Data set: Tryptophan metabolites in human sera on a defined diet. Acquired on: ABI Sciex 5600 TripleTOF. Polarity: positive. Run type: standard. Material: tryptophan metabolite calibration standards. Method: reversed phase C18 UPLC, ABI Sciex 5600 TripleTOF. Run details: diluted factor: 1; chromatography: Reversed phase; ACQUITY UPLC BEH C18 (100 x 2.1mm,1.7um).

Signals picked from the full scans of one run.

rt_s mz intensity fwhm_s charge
529 177.075 6.2e1 34 -
529 72.086 5.6e1 67 -
529 80.947 4.1e1 11 -
531 130.099 6.2e1 83 -
534 392.333 9.5e1 18 -
534 113.044 9.4e1 32 -
534 403.143 8.9e1 18 -
534 163.956 6.8e1 16 -
534 127.985 5.5e1 21 -
534 229.243 5.5e1 18 -
534 151.090 5.3e1 14 -
536 213.134 2.0e2 57 -
536 237.139 1.5e2 28 -
536 102.963 1.3e2 14 -
536 109.075 1.1e2 21 -
536 212.904 8.0e1 32 -
536 127.124 6.4e1 14 -
538 275.925 1.8e2 16 -
538 87.948 1.6e2 85 -
538 336.170 1.4e2 71 -
538 125.974 1.3e2 55 -
538 172.011 1.2e2 39 -
538 301.178 9.2e1 30 -
538 193.105 9.2e1 25 -
538 182.102 8.7e1 25 -
538 351.347 7.5e1 23 -
538 201.095 7.2e1 25 -
538 219.922 6.8e1 18 -
538 239.265 6.1e1 32 -
538 327.117 5.7e1 18 -
538 105.079 4.7e1 16 -
541 191.955 1.5e2 28 -
541 209.139 1.5e2 14 -
541 221.178 9.4e1 87 -
543 261.160 1.2e2 18 -
543 200.188 1.2e2 18 -
543 147.059 6.4e1 16 -
543 175.131 5.9e1 14 -
547 225.984 1.6e2 21 -
547 129.982 1.1e2 44 -
547 133.113 7.1e1 23 -
547 223.120 6.7e1 28 -
547 135.939 6.7e1 60 -
547 255.264 6.5e1 16 -
547 177.108 6.3e1 16 -
547 211.130 5.4e1 18 -
550 215.152 1.5e2 18 -
550 194.140 1.4e2 32 -
550 302.178 1.3e2 48 -
550 127.977 1.2e2 7 -
550 251.156 1.2e2 18 -
550 367.348 1.1e2 23 -
550 143.096 7.9e1 32 -
550 181.141 7.2e1 37 -
550 131.942 7.1e1 44 -
550 233.110 6.2e1 18 -
550 158.134 6.2e1 9 -
550 105.963 5.3e1 21 -
552 158.018 7.3e1 41 -
552 151.129 6.6e1 18 -
554 146.074 1.7e2 9 -
554 218.891 1.5e2 37 -
554 95.093 1.5e2 9 -
554 131.129 1.2e2 28 -
554 149.075 1.1e2 23 -
554 96.052 8.1e1 14 -
554 144.012 8.1e1 9 -
554 177.071 8.0e1 25 -
557 191.125 1.4e2 48 -
559 355.149 1.8e2 23 -
559 118.948 1.0e2 25 -
559 135.093 7.5e1 117 -
561 70.070 4.9e1 23 -
566 252.132 1.9e2 14 -
566 243.912 1.5e2 34 -
566 171.097 1.4e2 28 -
566 84.051 1.4e2 14 -
566 221.141 8.4e1 28 -
566 57.938 7.5e1 172 -
566 81.076 7.4e1 28 -
566 267.152 6.3e1 23 -
566 101.067 5.9e1 32 -
566 195.090 5.3e1 32 -
566 185.006 5.3e1 18 -
566 105.079 5.1e1 44 -
566 149.148 4.5e1 18 -
566 135.131 4.3e1 23 -
566 52.008 3.8e1 30 -
568 196.909 2.3e2 7 -
568 176.992 2.3e2 12 -
568 235.193 2.3e2 16 -
568 171.016 2.3e2 12 -
568 132.976 2.1e2 14 -
568 110.069 2.0e2 9 -
568 155.985 1.9e2 14 -
568 235.160 1.8e2 14 -
568 183.123 1.7e2 14 -
568 133.942 1.6e2 23 -
568 225.983 1.6e2 11 -
568 126.067 1.5e2 16 -
568 143.952 1.5e2 18 -
568 151.936 1.4e2 21 -
568 133.041 1.3e2 18 -
568 144.080 1.3e2 14 -
568 165.079 1.3e2 37 -
568 223.122 1.2e2 14 -
568 91.513 1.2e2 12 -
568 104.080 1.2e2 12 -
568 311.182 1.2e2 14 -
568 75.951 1.2e2 14 -
568 135.057 1.1e2 16 -
568 273.201 1.1e2 30 -
568 121.039 1.1e2 12 -
568 116.985 1.1e2 28 -
568 181.952 1.0e2 69 -
568 215.996 9.7e1 12 -
568 164.160 9.5e1 41 -
568 223.932 7.4e1 34 -
568 139.090 6.8e1 28 -
570 169.104 1.0e2 28 -
573 305.192 2.0e2 16 -
573 358.245 1.6e2 18 -
573 185.113 1.6e2 37 -
573 209.138 1.5e2 18 -
573 229.168 9.4e1 18 -
573 237.170 8.4e1 28 -
573 222.173 6.4e1 23 -
573 278.944 4.8e1 18 -
575 123.064 1.5e2 18 -
577 241.913 1.4e2 16 -
577 123.111 1.4e2 11 -
577 128.083 1.2e2 23 -
577 144.010 9.4e1 18 -
577 116.081 8.4e1 21 -
577 157.137 8.1e1 18 -
577 127.084 8.0e1 18 -
577 122.070 6.4e1 18 -
580 163.092 9.5e1 46 -
580 383.343 8.3e1 28 -
580 275.192 4.6e1 32 -
582 115.064 1.2e2 7 -
582 218.954 1.0e2 21 -
582 212.904 1.0e2 41 -
582 153.068 7.9e1 21 -
582 245.884 6.8e1 18 -
582 105.945 3.6e1 18 -
587 155.018 2.3e2 14 -
587 251.156 2.3e2 16 -
587 341.136 2.0e2 28 -
587 393.346 1.5e2 32 -
587 178.143 1.3e2 16 -
587 165.107 1.3e2 32 -
587 226.205 1.2e2 14 -
587 209.965 1.2e2 23 -
587 162.067 1.1e2 30 -
587 127.974 1.0e2 18 -
587 171.169 9.5e1 16 -
587 151.092 8.6e1 16 -
587 253.170 7.9e1 14 -
587 125.118 7.5e1 25 -
587 181.140 7.4e1 28 -
587 120.091 7.0e1 64 -
587 251.193 6.9e1 18 -
587 127.984 6.6e1 14 -
587 150.090 6.4e1 16 -
587 140.987 6.2e1 18 -
587 102.021 5.9e1 21 -
587 327.182 5.2e1 23 -
589 138.141 4.1e1 39 -
591 243.911 1.6e2 62 -
591 137.110 1.4e2 23 -
591 271.295 1.2e2 28 -
591 145.063 9.9e1 23 -
591 213.946 9.6e1 14 -
591 175.130 8.7e1 14 -
591 98.068 7.1e1 18 -
591 195.195 4.6e1 23 -
593 389.298 1.9e2 14 -
593 125.977 1.5e2 18 -
593 138.001 1.4e2 67 -
593 116.982 1.2e2 16 -
593 191.956 9.7e1 30 -
593 181.107 8.9e1 28 -
593 158.133 7.5e1 14 -
593 98.992 7.0e1 57 -
593 223.157 6.7e1 28 -
593 52.008 5.2e1 23 -
593 80.003 4.7e1 18 -
593 95.981 4.3e1 16 -
593 59.934 4.2e1 16 -
593 159.130 4.2e1 18 -
593 99.089 3.9e1 30 -
593 69.939 3.5e1 28 -
596 279.125 1.9e2 37 -
596 153.140 1.6e2 28 -
596 301.181 1.6e2 11 -
596 300.182 1.6e2 21 -
596 157.100 1.5e2 16 -
596 99.958 1.5e2 55 -
596 191.125 1.4e2 30 -
